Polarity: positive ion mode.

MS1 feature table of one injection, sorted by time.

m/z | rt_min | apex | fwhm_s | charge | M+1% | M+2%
308.090 | 4.65 | 6.8e1 | 3 | - | - | -
783.302 | 4.65 | 6.7e1 | 3 | - | - | -
603.202 | 4.65 | 4.5e1 | 5 | - | - | -
231.974 | 4.65 | 4.1e1 | 5 | - | - | -
292.200 | 4.66 | 1.9e2 | 3 | - | - | -
142.990 | 4.66 | 4.9e1 | 4 | - | - | -
114.958 | 4.66 | 4.4e1 | 23 | - | - | -
415.033 | 4.66 | 4.2e1 | 3 | - | - | -
413.036 | 4.67 | 9.8e1 | 3 | - | - | -
141.959 | 4.67 | 8.8e1 | 6 | - | - | -
322.987 | 4.67 | 8.2e1 | 3 | - | - | -
374.145 | 4.67 | 4.1e1 | 3 | - | - | -
322.209 | 4.69 | 1.3e2 | 4 | - | - | -
130.064 | 4.69 | 9.1e1 | 4 | - | - | -
139.989 | 4.69 | 6.5e1 | 8 | - | - | -
497.241 | 4.69 | 5.1e1 | 5 | - | - | -
125.965 | 4.70 | 5.5e1 | 9 | - | - | -
350.997 | 4.71 | 4.1e1 | 3 | - | - | -
188.109 | 4.73 | 1.4e2 | 3 | - | - | -
343.118 | 4.74 | 4.2e1 | 6 | - | - | -
563.066 | 4.74 | 2.0e2 | 3 | - | - | -
471.128 | 4.74 | 1.1e2 | 3 | - | - | -
325.104 | 4.74 | 1.0e2 | 4 | 1 | 25 | -
489.139 | 4.74 | 8.9e1 | 3 | 1 | 31 | -
565.062 | 4.74 | 8.5e1 | 4 | - | - | -
373.128 | 4.75 | 8.2e1 | 4 | - | - | -
186.957 | 4.76 | 5.3e1 | 4 | - | - | -
128.951 | 4.76 | 4.4e1 | 14 | - | - | -
141.958 | 4.77 | 7.4e1 | 4 | - | - | -
193.049 | 4.78 | 7.3e1 | 2 | - | - | -
451.113 | 4.78 | 6.7e1 | 4 | - | - | -
147.936 | 4.78 | 6.7e1 | 7 | - | - | -
147.044 | 4.79 | 1.9e2 | 3 | - | - | -
336.984 | 4.79 | 1.5e2 | 3 | - | - | -
415.286 | 4.79 | 4.4e1 | 2 | - | - | -
541.175 | 4.80 | 1.2e2 | 5 | - | - | -
595.162 | 4.80 | 7.0e1 | 19 | - | - | -
453.230 | 4.80 | 4.5e1 | 6 | - | - | -
336.098 | 4.80 | 4.4e1 | 7 | - | - | -
759.162 | 4.81 | 1.3e2 | 4 | 1 | 40 | 51
